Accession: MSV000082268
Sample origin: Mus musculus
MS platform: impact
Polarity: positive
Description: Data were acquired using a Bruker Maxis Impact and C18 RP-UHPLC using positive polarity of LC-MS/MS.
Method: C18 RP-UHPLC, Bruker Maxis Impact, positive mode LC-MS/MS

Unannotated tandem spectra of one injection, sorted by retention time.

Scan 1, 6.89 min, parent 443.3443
* 81.0666 41
* 109.0955 47
* 149.0933 999
* 150.0969 122
* 151.0729 85
* 161.1300 39
* 165.0870 107
* 175.1101 38
* 177.0901 65
* 189.1219 184
* 191.1073 39
* 203.1397 44
* 351.1759 41
* 441.2169 676

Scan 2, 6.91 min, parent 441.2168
* 95.0846 57
* 109.0984 56
* 119.0814 50
* 133.0927 49
* 149.0922 999
* 150.0954 75
* 165.0849 106
* 177.0871 73
* 189.1260 175
* 439.2343 72
* 439.2658 83
* 441.2178 589

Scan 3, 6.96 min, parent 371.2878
* 107.0829 485
* 109.0984 426
* 119.0820 386
* 121.0983 449
* 133.0979 594
* 135.1137 699
* 147.1134 645
* 149.1289 591
* 159.1134 375
* 161.1286 622
* 175.1448 369
* 187.1443 366
* 215.1750 560
* 371.2870 999

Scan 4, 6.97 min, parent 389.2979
* 107.0831 243
* 109.0983 234
* 121.0982 306
* 133.0977 330
* 135.1135 447
* 147.1131 469
* 149.1290 394
* 161.1285 379
* 163.1447 223
* 175.1445 262
* 201.1598 252
* 215.1749 394
* 261.1799 229
* 371.2877 999

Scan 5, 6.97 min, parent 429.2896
* 149.0927 296
* 223.1307 73
* 371.2892 66
* 390.2614 57
* 390.7609 53
* 395.2174 42
* 399.2668 70
* 399.7693 104
* 408.7726 41
* 413.2293 112
* 414.2320 47
* 417.7762 39
* 426.7841 40
* 429.2897 999

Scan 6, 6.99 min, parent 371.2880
* 95.0829 438
* 107.0830 614
* 109.0987 496
* 119.0823 470
* 121.0977 613
* 133.0983 599
* 135.1138 750
* 147.1133 849
* 149.1292 586
* 161.1290 619
* 175.1443 392
* 215.1747 618
* 261.1801 387
* 371.2875 999

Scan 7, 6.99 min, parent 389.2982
* 107.0832 343
* 109.0981 306
* 119.0828 362
* 121.0981 338
* 133.0979 486
* 135.1134 575
* 147.1132 583
* 149.1290 496
* 161.1291 493
* 175.1443 306
* 201.1596 302
* 215.1748 513
* 261.1800 301
* 371.2881 999

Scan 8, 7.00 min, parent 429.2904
* 121.0992 34
* 133.0958 30
* 145.0969 31
* 149.0929 968
* 150.0973 121
* 151.0724 30
* 189.1238 56
* 223.1295 51
* 371.2903 41
* 399.2632 35
* 413.2269 60
* 414.2294 30
* 427.2506 30
* 429.2902 999

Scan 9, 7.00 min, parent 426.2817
* 109.0972 83
* 121.0987 88
* 135.1132 67
* 147.1128 76
* 149.0925 999
* 149.1311 63
* 150.0968 69
* 175.1100 71
* 189.1247 66
* 215.1766 63
* 371.2878 290
* 372.2900 60
* 399.2712 61
* 413.2272 75

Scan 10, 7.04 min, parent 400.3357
* 81.0671 40
* 85.0266 868
* 86.0290 36
* 95.0866 54
* 144.0983 150
* 145.1053 35
* 149.0932 73
* 151.0703 44
* 239.2308 32
* 283.2582 179
* 339.2132 78
* 341.2632 207
* 342.2614 33
* 400.3354 999

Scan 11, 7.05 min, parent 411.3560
* 93.0684 35
* 95.0836 44
* 121.0975 54
* 123.1145 48
* 135.1141 37
* 145.0975 49
* 149.0929 999
* 150.0970 121
* 151.0730 227
* 189.1264 50
* 191.1040 52
* 205.1172 47
* 339.2205 36

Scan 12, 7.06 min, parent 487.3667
* 149.0921 77
* 151.0705 89
* 189.1246 24
* 337.2663 59
* 343.3040 22
* 353.1968 25
* 429.2191 44
* 447.2386 32
* 469.3478 22
* 484.3414 22
* 485.2867 91
* 485.3544 60
* 485.7805 32
* 487.3657 999

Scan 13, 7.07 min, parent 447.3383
* 95.0832 28
* 121.0981 23
* 123.0768 31
* 149.0929 999
* 150.0957 110
* 151.0716 899
* 152.0754 78
* 153.0503 82
* 165.0896 31
* 177.0872 27
* 189.1264 30
* 191.1035 48
* 205.1190 32
* 413.3401 16

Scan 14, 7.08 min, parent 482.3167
* 133.0991 210
* 149.0934 693
* 151.0724 726
* 165.0877 408
* 310.3092 269
* 315.2221 427
* 341.2982 999
* 342.3056 221
* 439.2148 185
* 479.2919 368
* 482.3206 728

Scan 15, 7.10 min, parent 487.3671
* 121.0986 11
* 149.0918 24
* 243.1617 20
* 252.1718 12
* 307.1511 17
* 484.3365 121
* 485.3476 57
* 487.3674 999

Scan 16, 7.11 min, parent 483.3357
* 149.0923 164
* 341.3019 26
* 481.2478 66
* 481.3189 231
* 483.3362 999

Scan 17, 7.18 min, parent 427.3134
* 85.0260 72
* 95.0824 52
* 123.1134 66
* 137.0565 52
* 149.0925 999
* 150.0965 106
* 151.0724 832
* 152.0750 95
* 165.0874 448
* 177.0880 79
* 191.1022 233
* 205.1188 168
* 339.2128 193
* 357.2231 130

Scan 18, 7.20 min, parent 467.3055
* 121.0999 19
* 149.0929 999
* 150.0963 154
* 151.0724 18
* 165.0884 17
* 189.1237 41
* 317.2424 25
* 339.2174 17
* 357.2204 19
* 373.3086 17
* 393.1868 14
* 464.2957 42
* 465.3225 18
* 467.3033 230

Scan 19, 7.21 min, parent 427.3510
* 85.0266 354
* 121.0978 38
* 137.0558 35
* 144.0994 42
* 149.0928 999
* 150.0963 85
* 151.0720 133
* 165.0869 211
* 205.1196 48
* 303.1808 38
* 309.2738 32
* 339.2134 47
* 367.2794 52
* 427.3512 137

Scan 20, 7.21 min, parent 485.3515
* 133.0802 12
* 149.0913 12
* 207.0956 14
* 377.2165 12
* 483.3408 23
* 485.3514 999

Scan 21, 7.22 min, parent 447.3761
* 81.0680 39
* 109.0990 73
* 123.1153 48
* 149.0927 999
* 149.1291 37
* 150.0953 102
* 151.0715 161
* 165.0871 225
* 175.1129 36
* 189.1255 77
* 197.0786 39
* 303.1797 85

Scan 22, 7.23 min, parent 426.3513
* 85.0266 558
* 95.0830 71
* 144.0991 249
* 149.0926 342
* 151.0714 160
* 265.2484 87
* 303.1780 105
* 317.1737 62
* 335.1843 166
* 336.1867 75
* 339.2155 118
* 357.2281 66
* 367.2733 111
* 426.3502 999

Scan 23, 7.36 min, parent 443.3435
* 135.1142 21
* 137.0923 44
* 149.0922 343
* 151.0710 30
* 165.0875 999
* 166.0909 99
* 175.1060 22
* 177.0878 36
* 189.1199 22
* 191.0146 22
* 191.1029 41
* 205.1193 54
* 357.2209 22
* 373.2163 19

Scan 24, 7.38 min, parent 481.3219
* 123.1134 16
* 137.0947 17
* 149.0933 24
* 163.1046 19
* 165.0870 295
* 166.0916 25
* 177.0888 27
* 187.0337 16
* 191.1044 16
* 205.1188 32
* 315.2265 15
* 478.3170 35
* 479.3085 53
* 481.3209 999

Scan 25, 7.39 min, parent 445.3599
* 137.0923 42
* 149.0930 731
* 150.0949 88
* 151.0715 117
* 165.0880 999
* 166.0950 44
* 203.1017 47
* 205.1182 96
* 443.3283 400

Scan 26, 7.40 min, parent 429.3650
* 121.0979 33
* 137.0921 48
* 149.0933 149
* 151.0764 32
* 163.0708 36
* 165.0884 999
* 166.0930 117
* 179.0999 26
* 191.1024 54
* 205.1139 42

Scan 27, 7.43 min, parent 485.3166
* 187.0332 999
* 188.0352 128
* 205.0401 53
* 321.2702 943
* 322.2737 241
* 449.2753 17
* 482.3187 33
* 483.2670 18
* 483.3294 56
* 485.3167 599

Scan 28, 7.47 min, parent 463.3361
* 149.0917 393
* 151.0719 679
* 152.0737 125
* 165.0875 999
* 166.0918 115
* 167.0680 64
* 177.0881 53
* 191.1058 76
* 205.1176 53
* 206.1200 62
* 445.3304 49

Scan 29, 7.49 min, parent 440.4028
* 102.0899 57
* 135.0772 71
* 149.0938 192
* 165.0882 102
* 189.1218 69
* 283.2588 718
* 284.2602 248
* 300.2801 173
* 335.1844 107
* 337.1997 75
* 340.3164 999
* 341.3198 326
* 353.1938 71
* 440.4041 479

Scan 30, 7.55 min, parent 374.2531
* 95.0830 134
* 109.0995 88
* 112.0255 146
* 121.0303 76
* 130.9986 360
* 149.0095 465
* 167.0196 176
* 206.1189 87
* 223.0452 104
* 263.2316 104
* 319.1895 243
* 337.2000 999
* 338.2030 243
* 355.2106 156

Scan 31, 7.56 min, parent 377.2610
* 81.0686 82
* 93.0179 83
* 95.0842 82
* 112.0276 103
* 130.9990 299
* 149.0094 449
* 167.0197 259
* 223.0443 80
* 319.1900 170
* 320.1907 72
* 337.1983 871
* 338.2033 526
* 355.2104 161
* 377.2608 999

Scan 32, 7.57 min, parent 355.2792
* 81.0687 580
* 95.0839 999
* 109.0985 768
* 119.0839 342
* 121.0996 485
* 123.1139 461
* 133.0981 535
* 135.1141 309
* 137.1301 284
* 147.1144 297
* 161.1294 380
* 175.1466 255
* 245.2225 447
* 263.2337 898

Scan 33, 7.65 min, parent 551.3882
* 130.9995 119
* 149.0088 195
* 167.0196 104
* 197.1167 294
* 206.1217 274
* 243.1396 130
* 263.2315 107
* 319.1904 122
* 337.2001 681
* 338.2054 156
* 355.2091 98
* 374.2520 999
* 374.7537 511
* 375.2542 134

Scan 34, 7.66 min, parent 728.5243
* 197.1169 55
* 206.1216 50
* 243.1392 44
* 263.2318 14
* 337.2011 62
* 337.2688 14
* 374.2526 631
* 374.7544 331
* 375.2555 88
* 375.7572 18
* 377.2608 999
* 378.2643 157
* 379.2675 16
* 393.2249 18

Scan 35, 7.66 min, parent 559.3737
* 95.0825 55
* 109.1003 54
* 245.2217 70
* 263.2334 238
* 333.1505 110
* 335.1617 999
* 336.1651 235
* 337.2675 53
* 351.1549 67
* 353.1710 185
* 354.1738 58
* 409.1977 136
* 411.1999 72
* 557.3441 79

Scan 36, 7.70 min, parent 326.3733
* 186.2191 121
* 187.2239 27
* 326.3729 999

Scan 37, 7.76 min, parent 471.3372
* 151.0721 104
* 152.0759 14
* 235.1520 17
* 244.1578 29
* 253.1599 38
* 318.7645 12
* 319.1856 16
* 321.2720 43
* 322.2752 15
* 393.2963 34
* 393.8013 12
* 437.2581 11
* 469.2934 22
* 471.3375 999

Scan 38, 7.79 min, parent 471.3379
* 147.1128 22
* 151.0732 106
* 152.0800 21
* 161.1300 18
* 253.1593 62
* 321.2714 86
* 469.2764 22
* 471.3378 999

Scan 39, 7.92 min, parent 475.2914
* 91.0532 64
* 165.0879 140
* 251.0437 883
* 252.0459 134
* 307.1057 999
* 308.1094 239
* 325.1216 62
* 363.1676 799
* 364.1734 212
* 473.3256 53

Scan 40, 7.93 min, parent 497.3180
* 313.1993 56
* 331.2111 39
* 495.3318 34
* 497.3171 999

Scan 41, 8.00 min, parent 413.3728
* 121.0987 31
* 149.0935 999
* 150.0970 119
* 151.0715 12
* 174.1016 43
* 175.1080 85
* 176.1127 12
* 187.1089 11
* 189.1246 418
* 190.1288 62
* 203.1396 52
* 204.1438 13
* 355.1884 18
* 413.3742 22

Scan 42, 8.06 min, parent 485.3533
* 165.0901 35
* 260.1679 26
* 321.2714 121
* 322.2780 22
* 483.3332 48
* 485.3530 999

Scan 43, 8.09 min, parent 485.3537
* 321.2698 122
* 483.3373 439
* 485.3531 999

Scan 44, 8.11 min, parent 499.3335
* 140.0671 91
* 141.0668 18
* 142.9449 17
* 307.2575 32
* 481.3296 21
* 482.3274 29
* 497.3175 69
* 499.3332 999

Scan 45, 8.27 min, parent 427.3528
* 137.0937 69
* 149.0949 224
* 150.0978 47
* 163.1090 79
* 165.0886 999
* 166.0930 55
* 175.1136 41
* 177.0876 182
* 189.1254 62
* 191.1031 114
* 203.1046 96
* 203.1395 39
* 205.1175 141
* 219.1337 55

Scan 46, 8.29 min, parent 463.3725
* 149.0936 109
* 163.1081 67
* 165.0884 999
* 166.0922 108
* 177.0886 124
* 191.1044 139
* 203.1035 102
* 203.1413 44
* 205.1194 228
* 219.1344 84
* 231.1350 69
* 345.2741 44
* 427.3525 270
* 428.3566 101

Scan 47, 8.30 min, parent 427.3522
* 135.0780 37
* 137.0938 57
* 149.0930 170
* 163.1089 85
* 165.0883 999
* 166.0919 120
* 175.1098 46
* 177.0882 134
* 191.1041 113
* 203.1026 95
* 205.1196 166
* 219.1348 59
* 231.1342 36
* 427.3526 44

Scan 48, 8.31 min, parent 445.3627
* 109.1008 59
* 137.0936 81
* 149.0936 183
* 163.1102 82
* 165.0884 999
* 166.0928 91
* 177.0888 148
* 189.0875 36
* 191.1028 158
* 203.1037 139
* 205.1204 203
* 219.1359 69
* 231.1372 91
* 427.3543 77

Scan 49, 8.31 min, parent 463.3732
* 137.0927 43
* 149.0934 115
* 163.1088 101
* 165.0885 999
* 166.0917 119
* 175.1081 59
* 177.0888 116
* 191.1034 138
* 203.1035 81
* 205.1196 197
* 219.1350 66
* 231.1345 74
* 427.3520 197
* 428.3542 82

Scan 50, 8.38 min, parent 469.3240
* 102.0901 25
* 187.0343 999
* 188.0376 96
* 205.0436 35
* 311.2886 64
* 368.3510 150
* 369.3550 38
* 469.3238 292

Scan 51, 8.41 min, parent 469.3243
* 172.0467 46
* 173.0590 27
* 187.0344 999
* 188.0370 100
* 205.0431 86
* 213.0886 26
* 311.2916 107
* 319.2578 250
* 320.2632 73
* 368.3461 165
* 369.3499 56
* 467.3113 48
* 467.3455 29
* 469.3207 614

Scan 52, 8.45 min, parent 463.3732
* 149.0932 135
* 163.1091 83
* 165.0890 999
* 166.0925 138
* 175.1079 59
* 177.0886 185
* 189.1235 58
* 191.1038 142
* 203.1047 103
* 205.1198 180
* 217.1190 60
* 219.1330 73
* 231.1347 85
* 427.3557 132

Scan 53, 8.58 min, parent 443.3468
* 123.1149 52
* 139.0739 55
* 149.0950 208
* 163.1086 70
* 165.0887 999
* 166.0936 72
* 177.0895 98
* 191.1048 162
* 205.1194 190
* 219.1336 49

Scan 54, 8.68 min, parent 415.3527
* 95.0834 10
* 111.1138 13
* 123.0786 45
* 151.0732 999
* 152.0765 112
* 165.0874 19
* 176.0795 14
* 177.0885 61
* 178.0919 10
* 191.1037 233
* 192.1076 35
* 205.1202 64
* 219.1369 10

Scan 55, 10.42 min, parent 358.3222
* 161.0955 41
* 163.1135 67
* 203.1430 150
* 205.1570 53
* 217.1597 55
* 219.1740 999
* 220.1787 135
* 273.2199 104
* 343.2999 162
* 344.3025 36
* 358.3209 31
